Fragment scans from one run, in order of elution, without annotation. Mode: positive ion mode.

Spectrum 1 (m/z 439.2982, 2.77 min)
**HIGH (>20%)** 116.0736, 183.1474, 184.1542, 211.1460, 229.1572
**MID (5-20%)** 70.0597, 71.0716, 86.0928, 120.0851, 123.1223, 140.1441, 158.0993, 159.0625, 169.0868, 174.1213, 182.1167, 195.1178, 203.1176, 213.1582, 217.1407, 230.1669, 231.1591, 236.1188, 245.1191, 255.1618, 326.2106, 327.2084, 333.9995, 334.1626, 340.9074, 345.6665, 356.1491, 362.1766, 379.1216, 421.1293, 430.1762

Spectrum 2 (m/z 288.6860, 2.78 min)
**HIGH (>20%)** 110.0719, 178.1316
**MID (5-20%)** 70.0491, 86.0997, 94.0519, 111.0774, 116.0731, 164.1017, 184.1523, 206.1298, 223.1573, 224.1588, 251.1495, 252.1517
**LOW (<5%)** 69.0446, 95.0621, 122.0426, 139.0672, 151.0865, 162.1155, 170.0994, 180.1438, 180.9403, 185.1570, 186.0774, 193.1333, 202.1106, 207.1250, 208.1444, 211.1436, 228.1241, 229.1649, 234.1219, 235.1372

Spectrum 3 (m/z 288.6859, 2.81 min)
**HIGH (>20%)** 70.0683, 110.0729, 178.1335, 223.1552
**MID (5-20%)** 82.0558, 93.0469, 111.0723, 116.0710, 132.0548, 159.0702, 167.0620, 169.0864, 175.0641, 206.1263, 224.1590, 234.1239, 251.1507, 254.0730
**LOW (<5%)** 83.0663, 98.0680, 122.0424, 166.0585, 172.1166, 178.0196, 179.1439, 183.0723, 184.1605, 188.1197, 195.1557, 202.1192, 207.1520, 221.1304, 225.1490

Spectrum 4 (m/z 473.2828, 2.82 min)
**HIGH (>20%)** 217.1349, 229.1544, 230.1530
**MID (5-20%)** 70.0649, 116.1034, 120.0822, 171.0563, 183.1499, 188.1432, 218.1463, 236.0759, 238.1664, 245.1315, 289.1169, 310.1698, 319.2097, 325.1816, 376.2099, 439.1714, 450.1654
**LOW (<5%)** 261.1417, 306.1479, 413.2133

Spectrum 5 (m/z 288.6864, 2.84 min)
**HIGH (>20%)** 110.0710, 178.1338, 223.1527
**MID (5-20%)** 70.0681, 81.0486, 99.0424, 111.0743, 116.0728, 135.0527, 151.0628, 155.1002, 162.0504, 173.0965, 179.1355, 202.1194, 222.1657, 224.1557, 227.1717, 234.1256, 251.1533, 252.1466, 265.1432
**LOW (<5%)** 107.0637, 120.0789, 195.0065, 254.1951, 261.1213, 270.1820

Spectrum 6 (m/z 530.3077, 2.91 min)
**HIGH (>20%)** 155.0828, 229.1566
**MID (5-20%)** 70.0656, 127.0873, 230.1601, 284.1403
**LOW (<5%)** 156.0869, 245.1307, 302.1530

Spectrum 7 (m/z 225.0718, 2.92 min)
**HIGH (>20%)** 152.0526, 179.0624, 207.0572
**MID (5-20%)** 153.0437, 170.0996, 180.0661, 181.0674, 184.0747, 197.0774, 198.0718, 208.0619, 213.0561

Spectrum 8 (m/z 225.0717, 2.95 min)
**HIGH (>20%)** 179.0614, 207.0566
**MID (5-20%)** 152.0512, 180.0581, 181.0737
**LOW (<5%)** 170.0622, 171.0653, 197.0685, 208.0615, 209.0191

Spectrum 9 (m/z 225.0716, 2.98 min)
**HIGH (>20%)** 179.0598, 207.0571
**MID (5-20%)** 129.0422, 152.0516, 153.0460, 178.0567, 180.0648, 197.0771, 208.0524
**LOW (<5%)** 77.0374, 130.0414, 170.0661, 192.9950, 196.0941

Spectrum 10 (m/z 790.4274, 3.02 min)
**HIGH (>20%)** 229.1554, 261.1239, 286.1756, 383.2276, 384.2293
**MID (5-20%)** 132.0845, 136.0736, 155.0857, 183.1542, 217.1306, 230.1597, 233.1315, 234.1314, 243.1205, 245.1272, 252.1323, 262.1201, 263.1321, 270.1423, 337.2223, 365.2078, 371.1961, 385.2397, 408.1912, 416.0567, 418.0743, 420.0706, 437.2113, 521.7474, 530.2907, 531.3122, 563.2533, 569.6185, 572.6345, 627.3372, 628.3470

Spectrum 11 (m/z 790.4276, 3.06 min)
**HIGH (>20%)** 155.0855, 229.1564, 233.1294, 245.1293, 261.1257, 286.1761, 383.2299, 384.2305, 530.2973, 790.4178
**MID (5-20%)** 70.0706, 120.0794, 136.0788, 183.1508, 217.1319, 244.1142, 252.1306, 270.1492, 287.1764, 362.1775, 363.1607, 371.2092, 387.2070, 390.1803, 398.4625, 408.1988, 409.1914, 466.3214, 485.1718, 502.4221, 531.3072, 534.2704, 563.6420, 627.3637, 628.3593, 660.3478

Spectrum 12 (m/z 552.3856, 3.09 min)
**HIGH (>20%)** 183.1495, 211.1421, 229.1548
**MID (5-20%)** 70.0652, 126.0606, 169.1534, 185.1659, 212.1378, 230.1528, 285.1544, 305.8815, 306.2161, 308.1933, 310.0872, 324.2356, 325.2262, 329.1025, 330.1787, 346.2242, 377.1515, 421.2815, 428.1303, 433.7138, 454.9263, 534.3584
**LOW (<5%)** 86.0998, 115.9638, 116.0833, 159.0869, 195.1317, 286.1670, 311.9869, 342.2390, 343.2420, 506.3582, 512.2701

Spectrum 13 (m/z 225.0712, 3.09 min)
**HIGH (>20%)** 179.0605, 207.0569
**MID (5-20%)** 152.0501, 180.0625, 181.0727, 191.0048, 197.0742
**LOW (<5%)** 101.0380, 129.0406, 153.0485, 170.0581, 210.0710, 212.0155

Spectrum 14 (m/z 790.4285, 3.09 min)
**HIGH (>20%)** 217.1298, 229.1580, 261.1256, 286.1764, 383.2276, 384.2305
**MID (5-20%)** 120.0793, 121.0801, 127.0860, 136.0728, 155.0788, 156.0865, 173.0970, 183.1507, 230.1577, 233.1250, 234.1364, 240.1683, 245.1265, 270.1471, 287.1789, 337.2149, 342.1801, 359.1873, 385.2401, 399.1957, 408.1959, 408.3835, 429.1332, 505.2401, 506.1144, 512.2701, 513.3093, 530.3007, 534.2700, 627.3464

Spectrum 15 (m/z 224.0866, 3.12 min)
**HIGH (>20%)** 179.0602, 207.0558
**MID (5-20%)** 152.0494, 153.0479, 180.0643, 181.0750, 197.0718, 208.0569
**LOW (<5%)** 171.0603, 182.0764

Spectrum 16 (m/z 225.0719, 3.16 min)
**HIGH (>20%)** 179.0623, 207.0547
**MID (5-20%)** 121.0589, 152.0554, 158.0593, 178.9247, 180.0611, 208.0650
**LOW (<5%)** 128.9824, 153.0501, 155.0687, 170.0609, 171.0618, 178.0370, 197.0682, 211.0325

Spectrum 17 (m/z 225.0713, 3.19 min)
**HIGH (>20%)** 179.0598, 180.0656, 207.0575
**MID (5-20%)** 130.0414, 152.0495, 153.0425, 158.0753, 170.0559, 197.0681, 208.0603, 210.1168
**LOW (<5%)** 181.0688, 184.0744

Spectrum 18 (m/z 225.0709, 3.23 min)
**HIGH (>20%)** 179.0612, 207.0576
**MID (5-20%)** 152.0471, 180.0652, 208.0588
**LOW (<5%)** 151.0475, 153.0327, 154.0467, 170.0580, 171.0569, 178.9654, 181.0740, 190.9982, 197.0827, 210.0986

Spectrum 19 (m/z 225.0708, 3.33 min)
**HIGH (>20%)** 179.0625, 180.0643, 207.0562
**MID (5-20%)** 120.0510, 152.0459, 153.0435, 171.0518, 178.0283, 208.0556, 225.0684
**LOW (<5%)** 125.0318, 128.0430, 131.0462, 146.0601, 151.0315, 154.0650, 185.0787, 197.0679

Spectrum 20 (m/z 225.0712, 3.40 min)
**HIGH (>20%)** 179.0617, 207.0553
**MID (5-20%)** 152.0495, 153.0454, 180.0632, 208.0574
**LOW (<5%)** 171.0554, 197.0704

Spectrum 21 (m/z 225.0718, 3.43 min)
**HIGH (>20%)** 179.0613, 207.0556
**MID (5-20%)** 152.0499, 180.0630, 208.0574
**LOW (<5%)** 130.0393, 153.0431, 225.0680

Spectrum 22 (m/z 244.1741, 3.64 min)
**HIGH (>20%)** 159.0714, 172.0758, 242.1554, 244.1711
**MID (5-20%)** 144.0489, 160.0726, 168.0769, 175.0558, 185.0832, 186.0643, 187.0609
**LOW (<5%)** 188.1084

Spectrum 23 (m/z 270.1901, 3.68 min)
**HIGH (>20%)** 132.0770, 159.0681, 172.0750, 184.0815, 185.0842, 186.0911
**MID (5-20%)** 102.0941, 145.0528, 146.0601, 160.0929, 168.0806, 174.0874, 175.0643, 183.0639, 187.0697, 197.0053, 198.0893, 199.0053, 202.1142, 210.0981, 211.1526, 229.8599, 243.0208

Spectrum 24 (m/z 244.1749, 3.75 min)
**HIGH (>20%)** 159.0690
**MID (5-20%)** 158.0573, 160.0717, 172.0721, 184.0772, 185.0849, 199.0952, 227.0469, 242.1571
**LOW (<5%)** 120.0510, 130.0747, 147.0632, 175.0643, 186.0859, 200.0767

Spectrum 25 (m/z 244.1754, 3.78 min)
**HIGH (>20%)** 159.0703, 172.0767
**MID (5-20%)** 104.0451, 112.9727, 130.0121, 130.0702, 131.0753, 144.0488, 154.0700, 158.0576, 160.0743, 168.0769, 169.0865, 173.0843, 175.0613, 176.0692, 183.0724, 184.0696, 185.0838, 186.0920, 188.0646, 217.1403, 242.1596

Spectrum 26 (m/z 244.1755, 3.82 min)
**HIGH (>20%)** 159.0674, 184.0753, 244.1717
**MID (5-20%)** 158.0592, 160.0734, 172.0736, 173.0863, 175.0686, 185.0788, 197.0591, 242.1555
**LOW (<5%)** 105.0422, 120.0441, 130.0675, 146.0679, 153.0671, 162.0505, 168.0853, 186.0947, 196.9697, 198.0804, 199.1044

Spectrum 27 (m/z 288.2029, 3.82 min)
**HIGH (>20%)** 159.0687, 172.0775, 175.0644, 184.0748, 270.1836, 271.1909
**MID (5-20%)** 89.0398, 147.0710, 158.0975, 160.0688, 162.0534, 173.0798, 174.0623, 175.1403, 183.0640, 185.0908, 186.0589, 198.0917, 200.0678, 201.0788, 210.0983, 214.1269, 244.0952, 286.1844
**LOW (<5%)** 146.0679, 158.9820, 212.1171, 216.0993, 217.1030, 228.1432, 251.0044

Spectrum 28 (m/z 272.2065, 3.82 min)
**HIGH (>20%)** 159.0691, 184.0732, 185.0836, 270.1873, 272.2027
**MID (5-20%)** 99.0489, 105.0488, 120.0441, 130.0631, 146.0679, 147.0710, 169.0784, 172.0760, 173.0715, 175.0644, 182.0306, 182.0948, 187.0959, 188.0736, 198.1025, 200.1039, 206.8497, 228.1305, 229.1648
**LOW (<5%)** 145.0529, 158.0876, 174.0692, 186.1017

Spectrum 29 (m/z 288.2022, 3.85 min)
**HIGH (>20%)** 159.0686, 186.0565, 198.0947, 270.1844, 286.1823
**MID (5-20%)** 116.0691, 130.0629, 146.0599, 160.0708, 162.0557, 172.0778, 175.0621, 183.0637, 184.0740, 185.0839, 188.0704, 189.0798, 199.0950, 200.0782, 202.1011, 271.1917
**LOW (<5%)** 118.0689, 147.0707, 163.0497, 169.0864, 171.0813, 173.0771, 176.0645, 203.0873, 211.1154, 212.0982, 226.0585, 268.1612

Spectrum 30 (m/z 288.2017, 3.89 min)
**HIGH (>20%)** 159.0686, 184.0739, 198.0883, 286.1790
**MID (5-20%)** 95.0495, 145.0451, 146.0638, 147.0676, 160.0445, 161.0782, 162.0499, 172.0750, 174.0538, 175.0619, 176.0661, 185.0838, 186.0541, 188.0647, 189.0838, 197.0679, 199.0952, 202.0932, 203.0947, 211.1022, 216.1237, 226.1162, 241.1464, 256.1092, 270.1816, 271.1863

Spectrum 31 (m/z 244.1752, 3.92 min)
**HIGH (>20%)** 159.0686, 184.0775, 185.0820, 242.1552, 244.1716
**MID (5-20%)** 160.0728, 168.0828, 172.0775, 173.0847, 186.0804
**LOW (<5%)** 130.0617, 145.0457, 156.0867, 158.0597, 169.0790, 174.0766, 175.0596, 177.1966, 187.0916, 198.0869, 199.1050, 200.1046, 215.1548

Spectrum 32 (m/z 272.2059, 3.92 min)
**HIGH (>20%)** 159.0713, 172.0737, 184.0766, 270.1859, 272.2018
**MID (5-20%)** 146.0607, 168.0797, 173.0853, 185.0811, 186.0916, 198.0901
**LOW (<5%)** 144.0495, 145.0533, 147.0692, 156.0469, 157.0916, 158.0827, 162.0754, 171.0739, 175.0728, 183.0732, 188.0665, 189.0720, 200.1027

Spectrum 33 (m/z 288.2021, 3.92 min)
**HIGH (>20%)** 130.0714, 158.0636, 159.0752, 172.0757, 175.0613, 183.0675, 184.0733, 188.0744, 190.0900, 198.0891, 212.1085, 268.1730, 286.1797
**MID (5-20%)** 146.0650, 147.0715, 160.0734, 162.0597, 174.0629, 176.0747, 178.1396, 185.0832, 186.0647, 189.0808, 197.0866, 199.1004, 200.1046, 202.0894, 205.0394, 228.1536, 260.1552, 265.3000, 272.1645

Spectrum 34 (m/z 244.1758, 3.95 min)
**HIGH (>20%)** 159.0689, 244.1720
**MID (5-20%)** 160.0743, 172.0764
**LOW (<5%)** 130.0666, 158.0620, 173.0845, 184.0771

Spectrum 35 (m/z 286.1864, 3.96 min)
**HIGH (>20%)** 158.0618, 159.0737, 162.0510, 172.0693, 175.0620, 184.0783, 186.0675, 188.0742, 198.0929, 268.1729
**MID (5-20%)** 116.0490, 123.1155, 132.0554, 145.0456, 146.0636, 156.0787, 160.0692, 161.0869, 163.0667, 168.0941, 173.0804, 174.0544, 185.0793, 187.0881, 199.1049, 200.1002, 203.0999, 270.1855, 284.2082

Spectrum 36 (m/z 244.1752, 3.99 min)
**HIGH (>20%)** 159.0699, 244.1719
**MID (5-20%)** 160.0718, 172.0729, 186.0584
**LOW (<5%)** 130.0780, 174.0460, 174.1048, 180.2212, 185.0793, 189.0894, 200.1171, 203.1726

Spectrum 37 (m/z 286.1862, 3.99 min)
**HIGH (>20%)** 156.0786, 158.0553, 159.0691, 162.0591, 172.0775, 175.0663, 183.0679, 184.0768, 186.0612, 188.0713, 196.0767, 199.0995, 240.1452, 270.1911, 284.1767
**MID (5-20%)** 118.0695, 145.0527, 146.0606, 147.0327, 160.0434, 170.0653, 171.0737, 174.0580, 185.0793, 187.0964, 198.0899, 200.0758, 203.0817, 214.0902, 226.1170, 268.1729, 269.1653, 271.1768

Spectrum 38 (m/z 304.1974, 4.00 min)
**HIGH (>20%)** 175.0609, 286.1808, 287.1823
**MID (5-20%)** 146.0529, 158.0625, 158.1638, 159.0677, 160.0773, 172.0756, 174.0544, 176.0756, 183.0645, 184.0729, 186.0636, 188.0741, 198.0964, 199.0926, 201.0914, 202.0838, 213.0842, 216.0999, 226.1318, 231.1186, 249.8351, 284.1974, 288.1869, 302.1698, 304.1960
**LOW (<5%)** 147.0714, 185.0880, 268.1729

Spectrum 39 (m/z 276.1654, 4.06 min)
**HIGH (>20%)** 175.0632, 188.0739, 274.1819
**MID (5-20%)** 104.0584, 120.0513, 146.0527, 147.0712, 159.0687, 160.0771, 172.0621, 174.0666, 176.0696, 178.0470, 186.1037, 202.0885, 231.1086, 240.9886, 244.1653, 247.1622, 258.1471, 273.2034
**LOW (<5%)** 130.0415, 139.9330, 158.0622, 168.1021, 246.1812

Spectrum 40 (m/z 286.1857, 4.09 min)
**HIGH (>20%)** 158.0607, 159.0682, 162.0556, 175.0614, 176.0712, 184.0748, 188.0722, 198.0915, 199.0988, 286.1815
**MID (5-20%)** 116.0558, 129.0767, 132.0846, 143.1023, 144.0416, 146.0533, 147.0649, 148.0701, 154.0626, 163.0666, 171.0653, 172.0775, 183.0711, 185.0806, 186.0777, 187.0731, 200.0739, 201.0775, 202.0837, 211.1161, 214.1180, 224.2422, 240.1341, 284.1777
**LOW (<5%)** 160.0664, 170.0621

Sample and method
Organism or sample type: Pseudomonas aeruginosa
MS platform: microTOF LC
Preparation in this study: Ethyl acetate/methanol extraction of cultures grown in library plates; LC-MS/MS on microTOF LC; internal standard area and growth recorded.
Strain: PA14
Genotype: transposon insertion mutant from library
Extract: ethyl acetate/methanol
Study: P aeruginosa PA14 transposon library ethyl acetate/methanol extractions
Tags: proteomics
MassIVE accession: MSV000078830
